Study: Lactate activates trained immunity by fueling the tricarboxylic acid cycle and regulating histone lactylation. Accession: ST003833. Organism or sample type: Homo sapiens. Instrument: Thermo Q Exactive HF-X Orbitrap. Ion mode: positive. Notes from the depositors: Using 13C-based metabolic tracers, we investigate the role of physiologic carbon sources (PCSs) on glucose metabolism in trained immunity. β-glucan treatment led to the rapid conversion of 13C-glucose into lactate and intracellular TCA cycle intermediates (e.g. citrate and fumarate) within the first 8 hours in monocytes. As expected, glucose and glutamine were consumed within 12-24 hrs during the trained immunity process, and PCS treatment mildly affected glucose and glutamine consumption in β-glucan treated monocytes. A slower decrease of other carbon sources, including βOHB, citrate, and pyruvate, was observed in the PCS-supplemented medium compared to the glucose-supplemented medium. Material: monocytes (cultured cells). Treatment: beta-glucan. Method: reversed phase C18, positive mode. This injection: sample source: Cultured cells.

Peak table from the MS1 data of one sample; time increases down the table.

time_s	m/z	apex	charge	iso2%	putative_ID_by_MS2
39	74.0600	1.7e6	-	-
39	147.0797	1.0e6	-	-
39	149.0805	9.9e5	-	-
39	74.0236	9.2e5	-	-
39	142.0262	6.2e5	-	-
39	147.0792	5.2e5	-	-
40	126.0219	4.4e7	1	5	C2H7NO3S [M+H]+
40	118.0862	1.2e7	1	-
40	120.9660	9.2e5	-	-
41	134.0808	4.8e6	1	-
41	132.0802	2.5e6	-	-
41	88.0756	2.0e6	-	-
41	154.0586	1.7e6	-	-
41	132.1803	1.6e6	-	-
41	115.0366	1.5e6	-	-
41	132.0491	1.3e6	-	-
41	132.0819	1.3e6	-	-
41	70.0651	1.2e6	-	-
41	132.0679	9.0e5	1	7
41	72.0806	8.4e5	-	-
41	128.0705	8.4e5	-	-
41	132.0652	6.0e5	1	11
43	133.0739	3.0e6	1	-
43	106.0498	1.2e6	-	-
43	108.0113	6.4e5	-	-
43	102.1277	6.0e5	-	-
43	137.0426	5.3e5	-	-
43	145.0495	4.8e5	-	-
44	126.0219	4.3e7	-	-	C2H7NO3S [M+H]+
44	98.9841	3.8e7	-	-
44	88.0756	1.2e7	-	-
44	138.0490	3.2e6	-	-
44	148.0804	8.0e5	-	-
45	98.9841	3.1e7	-	-
45	133.0316	1.3e6	-	-
45	154.0439	1.1e6	-	-
45	157.0107	6.6e5	-	-
45	136.0757	6.0e5	1	-
46	150.0583	6.8e6	1	-	Methionine, C5H11NO2S [M+H]+
48	132.0766	6.7e7	-	-
48	137.0457	2.2e7	-	-
48	118.0862	8.3e6	-	-
48	123.0552	4.3e6	-	-
48	73.0648	5.7e5	-	-
49	116.0706	2.1e6	-	-
49	133.0738	5.1e5	-	-
52	98.9842	1.0e7	-	-
52	72.0808	2.5e6	-	-
52	90.0549	1.3e6	-	-
53	72.0808	3.0e6	-	-
55	123.0552	4.6e7	1	-
55	150.0583	4.5e6	-	-	Methionine, C5H11NO2S [M+H]+
55	119.0896	6.1e5	-	-
56	72.0808	3.8e6	-	-
56	124.0523	4.6e5	-	-
58	132.0767	9.3e6	-	-
58	113.0345	2.2e6	-	-	Uracil, C4H4N2O2 [M+H]+
59	118.0862	1.1e7	-	-
59	138.0490	2.9e6	1	-
59	155.0282	4.9e5	2	-
61	123.0551	9.5e7	1	-
61	137.0457	8.4e7	1	-
61	153.0405	2.5e7	1	-
61	124.0585	6.7e6	1	-
61	98.9841	4.9e6	-	-
61	88.0756	3.7e6	-	-
61	133.0318	2.4e6	1	4	C5H9O2S+
61	138.0428	1.4e6	1	-
61	119.0177	6.9e5	-	-
62	138.0490	5.3e6	1	-
62	104.0528	1.3e6	1	5	C4H10NS+
62	151.0617	6.9e5	1	7
62	152.0541	5.9e5	1	-
63	123.0551	9.0e7	1	-
63	137.0489	5.0e5	-	-
65	88.0757	6.0e6	-	-
65	87.0441	1.1e6	-	-	C4H7O2+
65	73.0648	6.7e5	-	-
66	153.0405	6.6e7	1	-
66	154.0377	1.0e6	1	-
66	128.9507	7.9e5	-	-
66	126.9715	5.4e5	1	-
68	88.0756	4.9e6	-	-
68	130.0499	3.8e6	-	-
68	113.0345	7.6e5	-	-	Uracil, C4H4N2O2 [M+H]+
70	88.0756	4.6e6	-	-
70	87.0441	1.1e6	1	-	C4H7O2+
73	98.9841	2.2e6	-	-
73	128.9507	1.2e6	-	-
73	136.0757	7.0e5	1	-	C8H10NO+
73	113.9637	5.0e5	-	-
76	149.9610	4.8e5	1	-
78	88.0756	4.1e6	-	-
78	113.9637	4.7e5	-	-
81	132.1017	1.5e7	1	-
81	86.0963	5.9e6	-	-	C5H12N+
85	86.0964	5.0e6	-	-	C5H12N+
85	73.0648	6.4e5	1	-
86	135.1202	1.1e6	-	-
88	86.0964	6.2e6	-	-	C5H12N+
